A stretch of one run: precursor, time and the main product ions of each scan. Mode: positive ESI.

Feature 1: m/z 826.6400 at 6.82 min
768.5872/100.00
826.6379/15.82
184.0730/13.72

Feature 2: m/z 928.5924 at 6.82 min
734.5638/100.00
928.5978/21.69
184.0726/11.61
760.5872/6.37
796.6766/1.85
768.5815/1.24
762.5872/1.24

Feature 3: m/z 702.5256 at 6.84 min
702.5316/100.00
561.5186/28.49
338.2778/19.24
337.2734/13.55
339.2807/13.11
365.2615/8.13
364.2624/6.84
366.2688/5.44
560.5095/2.20
184.0723/2.15
461.2897/1.79
462.2870/1.62
280.2719/1.46
371.1048/1.18
559.5023/1.11
313.2604/0.93
684.5200/0.92
175.1478/0.86
447.1190/0.83
355.0683/0.79
431.0762/0.70
684.5687/0.63
306.2782/0.62
649.5635/0.62
314.2689/0.60
373.0973/0.52

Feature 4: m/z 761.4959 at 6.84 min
184.0730/100.00
185.0756/37.93
759.1439/18.63
125.0003/9.41
184.9628/6.24
86.0980/4.17
497.3410/3.99
496.3383/3.16
578.5203/2.74
184.8500/2.06
505.3450/1.97
166.0628/1.49

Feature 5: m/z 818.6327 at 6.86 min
760.5817/100.00
184.0737/16.96

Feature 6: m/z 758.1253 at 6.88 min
184.0734/100.00
125.0000/2.01
185.0766/1.67

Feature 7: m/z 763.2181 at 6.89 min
184.0734/100.00
185.0762/34.76
186.0779/20.55
125.0001/3.59
187.0813/2.06
761.1405/1.74
86.0975/1.64
760.5807/1.33

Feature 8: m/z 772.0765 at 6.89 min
184.0731/100.00
760.5817/67.47
761.5839/56.88
772.0724/12.86
723.4908/10.83
185.0762/10.13
724.4931/8.03
599.4977/7.64
600.5018/4.66
762.5858/3.11
577.5157/2.92
125.0001/2.52
766.5721/2.33
146.9815/1.83
186.0770/1.83
578.5185/1.67
196.0735/1.55
504.3400/1.51
86.0978/1.49
768.5921/1.21
758.5659/1.14
764.5897/1.05

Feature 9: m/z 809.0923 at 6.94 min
184.0744/100.00
749.5053/13.85
625.5139/13.29
788.6067/10.79
787.5983/9.50
750.5092/9.31
786.5991/9.25
789.6099/7.94
626.5186/7.16
782.5639/5.13
760.5801/5.03
783.5656/4.87
761.5804/4.40
185.0769/3.88
603.5344/3.87
791.6390/2.57
146.9829/2.55
125.0009/2.14
604.5314/1.94
784.5742/1.81
790.6206/1.74
773.5070/1.69
807.0698/1.24
806.5698/1.22
649.5139/1.20
86.0985/1.17
807.5804/1.12

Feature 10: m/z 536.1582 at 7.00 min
536.1636/100.00
281.0501/81.30
503.1053/40.53
415.0350/32.79
519.1396/29.83
326.9683/15.42
299.0601/14.25
147.0668/13.16
341.0189/12.72
221.0822/5.77
265.0167/4.09
149.0437/3.76
223.0647/2.50
73.0477/2.44
355.0727/2.25
225.0464/1.44
207.0290/1.38
223.0764/1.07

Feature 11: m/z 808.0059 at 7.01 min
787.6028/100.00
786.5978/83.20
184.0738/49.88
788.6027/36.72
185.0763/5.19
749.5075/5.04
625.5146/4.12

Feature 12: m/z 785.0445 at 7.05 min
184.0730/100.00
782.5621/11.74
760.5832/11.54
761.5858/8.07
185.0758/5.92
124.9992/2.69
749.5089/1.51
86.0974/1.50
723.4929/1.43
599.4961/1.39
625.5158/1.34
724.4977/1.21
782.0770/1.11

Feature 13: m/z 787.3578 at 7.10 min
184.0728/100.00
185.0756/31.28
785.0742/15.89
125.0001/8.33
184.9627/3.96
86.0981/3.83
525.3712/3.44
524.3685/2.79
604.5336/2.19
166.0627/1.46

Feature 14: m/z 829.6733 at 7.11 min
829.6730/100.00
184.0728/22.46
771.6131/13.06
811.6795/2.23
770.5975/1.05
465.3509/0.82
506.3610/0.71
185.0783/0.58
786.5876/0.57

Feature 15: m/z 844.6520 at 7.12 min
786.5956/100.00
844.6475/13.27
184.0734/10.96

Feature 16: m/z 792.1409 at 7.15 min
184.0737/100.00
651.5298/62.07
786.6003/48.65
734.5722/22.52
787.5894/20.66
775.5939/17.86
774.6000/14.49
606.5474/11.66
733.5202/11.65
787.6143/11.11
780.5781/10.46
603.5382/9.73
733.5018/9.10
774.5757/8.63
609.5349/8.08
185.0758/7.55
775.6218/6.59
186.0789/6.57
478.3220/5.65
750.5073/5.54
614.5209/5.12
749.5117/5.07
607.5696/4.67
788.5800/4.23
782.5752/4.21
738.5269/4.21
502.3255/3.76
789.6147/3.39

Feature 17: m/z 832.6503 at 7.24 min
774.5975/100.00
649.5123/33.03
773.5049/31.16
184.0728/15.70
627.5277/2.72
812.6094/2.64
813.6178/1.50
810.6024/1.46

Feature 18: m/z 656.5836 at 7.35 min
621.5426/100.00
656.5787/29.88
341.3035/22.81
355.2821/14.15
639.5530/9.06
281.2474/1.96
591.3732/1.32

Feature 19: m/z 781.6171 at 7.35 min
781.6123/100.00
722.5418/26.37
598.5493/14.79
640.5710/6.17
184.0727/1.09
639.5620/0.59
779.0971/0.53

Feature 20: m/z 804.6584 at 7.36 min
746.6016/100.00
804.6481/31.45
184.0720/16.00
663.5660/3.11
389.3029/1.03

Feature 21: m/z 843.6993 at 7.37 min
785.6454/100.00
843.6888/18.52
184.0720/17.41
681.6205/1.90
784.5187/1.56
784.5860/1.39
783.6235/1.32

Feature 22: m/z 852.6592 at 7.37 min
794.6012/100.00
852.6484/28.78
184.0728/12.52
792.5100/2.91

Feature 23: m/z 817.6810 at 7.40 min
759.6313/100.00
817.6693/79.74
184.0731/30.86
759.5643/14.58
758.5809/1.99
758.5040/1.72
741.6173/1.13
800.5844/1.11
185.0771/1.09

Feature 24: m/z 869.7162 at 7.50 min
811.6638/100.00
869.7153/17.81
184.0734/17.30
811.5801/4.24
810.5958/2.02

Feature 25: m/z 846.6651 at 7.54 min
788.6129/100.00
846.6631/16.75
184.0741/10.52

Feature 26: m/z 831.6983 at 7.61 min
831.6920/100.00
773.6431/45.65
184.0740/28.83
772.6232/1.13
813.6797/0.89

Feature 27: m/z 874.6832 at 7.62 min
816.6368/100.00
184.0737/12.96
815.6287/10.58
441.2841/9.54
185.0773/1.91
417.3717/1.72
575.5032/1.51
577.5161/1.44
601.5251/1.35
557.3828/1.22
405.2617/1.22
423.2716/1.03
482.3785/1.02

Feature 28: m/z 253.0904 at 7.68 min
195.0368/100.00
116.9688/64.99
59.0633/42.26
253.0913/10.33
134.9790/5.20
114.9526/2.88
152.9895/2.46
88.9379/2.01

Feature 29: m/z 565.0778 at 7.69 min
371.0534/100.00
195.0357/18.73
329.0080/10.03
268.9480/3.67
565.0756/3.63
116.9677/3.28
311.0030/2.35
134.9743/1.71
353.0429/1.32
294.9926/1.08

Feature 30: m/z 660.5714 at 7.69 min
483.3845/100.00
339.2888/55.96
625.4635/35.79
643.5251/21.69
625.5150/12.72
361.2742/8.89
643.4786/6.37
117.0372/6.26
287.2379/6.14
337.2745/5.14
269.2260/4.48
285.1688/4.36
199.1145/3.08
203.1789/2.82
551.4349/2.35
363.2874/1.70
203.0950/1.30
133.1002/1.18
121.1005/1.15
243.2099/1.08
265.2503/1.05

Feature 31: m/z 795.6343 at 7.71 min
795.6277/100.00
736.5577/21.47
612.5661/11.11
184.0732/2.44
793.0832/1.21

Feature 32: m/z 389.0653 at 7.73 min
195.0361/100.00
116.9683/24.71
371.0525/22.13
389.0618/6.14
134.9781/3.88
152.9886/1.94

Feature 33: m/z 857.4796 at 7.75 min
799.6598/100.00
857.4772/38.13
195.0355/20.98
184.0732/14.69
797.6526/1.22
116.9672/1.20
797.0876/1.07

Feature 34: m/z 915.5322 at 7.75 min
721.5027/100.00
253.0884/28.37
915.5421/11.43
195.0368/10.00
857.4706/4.54
59.0630/4.42
833.6277/1.76
857.6317/1.73

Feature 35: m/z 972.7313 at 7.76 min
954.7189/100.00
972.7285/99.46
630.6154/86.23
264.2669/14.73
612.6098/13.21
792.6607/7.35
648.6324/6.23
778.6118/4.08
810.5854/3.48
810.6759/3.28
648.6091/2.99
815.6332/2.40
912.6124/2.24
614.6111/1.78
648.6620/1.62
912.5816/1.41
600.5991/1.32

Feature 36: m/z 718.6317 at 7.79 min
184.0731/100.00
100.1127/76.43
658.4768/24.86
658.4584/21.59
185.0801/12.49
320.1931/10.95
319.1950/10.25
577.5224/6.13
683.5735/6.00
658.9907/5.24
55.0562/5.20
603.5306/5.01
716.2744/4.78
83.0880/4.65
701.6188/4.05
125.0031/3.99

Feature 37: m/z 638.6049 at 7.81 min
603.5240/100.00
339.2852/18.68
340.2935/17.44
621.5366/13.38
338.2778/12.13
341.2963/11.85
337.2739/7.39
311.2944/7.07
283.2644/5.47
601.5103/3.16
602.5251/2.83
620.5942/2.64
621.3109/2.09
265.2495/1.23
59.0626/1.13
264.2386/1.01

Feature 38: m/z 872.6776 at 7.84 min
814.6792/100.00
184.0738/15.77
813.6832/6.49
185.0767/1.68

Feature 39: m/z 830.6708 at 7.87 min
772.6157/100.00
830.6656/36.01
184.0741/17.09
813.6782/4.61
770.6070/1.85
809.6714/1.32

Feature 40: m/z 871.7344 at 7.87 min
813.6804/100.00
184.0739/17.07
871.7336/12.92
795.6718/1.35

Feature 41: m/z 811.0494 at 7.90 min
751.5753/100.00
627.5815/59.31
792.6669/46.83
630.6136/21.98
184.0734/16.86
264.2688/13.64
626.5833/12.34
750.5749/11.65
612.6088/5.08
752.5721/2.84
786.6022/2.23
282.2804/2.15
587.5937/2.05
793.6763/2.01

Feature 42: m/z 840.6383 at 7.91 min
840.6426/100.00
782.5657/18.71
184.0737/14.93
776.5928/0.90
652.6012/0.78
835.6592/0.75
809.6418/0.69
822.6860/0.69
787.6622/0.55

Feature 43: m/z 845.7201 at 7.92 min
787.6623/100.00
184.0735/19.38
845.7164/13.44
769.6512/1.20
787.5792/1.01

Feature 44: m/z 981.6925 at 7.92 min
787.6644/100.00
981.6911/22.18
184.0733/13.89
787.5932/2.19

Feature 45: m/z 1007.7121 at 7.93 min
813.6815/100.00
1007.7071/22.41
184.0732/11.88
813.6158/1.16

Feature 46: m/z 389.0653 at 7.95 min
195.0367/100.00
116.9691/23.99
371.0555/19.24
389.0643/6.72
134.9792/3.71
152.9899/1.91
329.0115/1.50

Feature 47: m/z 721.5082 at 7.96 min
721.5010/100.00
580.5388/12.41
59.0635/4.86
184.0718/1.71
579.5377/1.14
185.0759/0.54

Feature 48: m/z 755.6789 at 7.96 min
59.0629/100.00
697.5912/66.49
591.5045/63.79
369.3533/60.48
593.5031/48.56
392.2884/31.17
695.4792/24.91
363.2861/23.99
614.5425/23.42
591.4653/22.97
738.6395/17.11
184.0753/17.08
712.5381/16.80
579.5317/15.15
420.3114/12.90
738.5992/8.55

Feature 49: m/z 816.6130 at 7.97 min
758.5657/100.00
184.0742/89.18
185.0777/22.78
186.0787/14.23
654.6364/13.02
798.6760/5.08
636.6255/4.76

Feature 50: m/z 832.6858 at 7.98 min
774.6326/100.00
184.0738/15.87
773.5005/4.13
649.5164/2.79
361.2752/2.60
691.6001/2.56
630.6097/1.91
612.6046/1.62
815.6888/1.48

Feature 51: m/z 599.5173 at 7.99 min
599.5099/100.00
313.2749/34.01
551.5002/29.37
59.0630/29.30
564.5131/8.04
341.3105/7.81
551.5371/1.99

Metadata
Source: Homo sapiens
Study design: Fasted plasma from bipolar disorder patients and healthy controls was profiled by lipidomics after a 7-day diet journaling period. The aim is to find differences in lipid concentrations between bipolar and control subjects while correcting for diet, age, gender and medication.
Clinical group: healthy control
Method: positive mode QTOF
Material: fasted plasma
Data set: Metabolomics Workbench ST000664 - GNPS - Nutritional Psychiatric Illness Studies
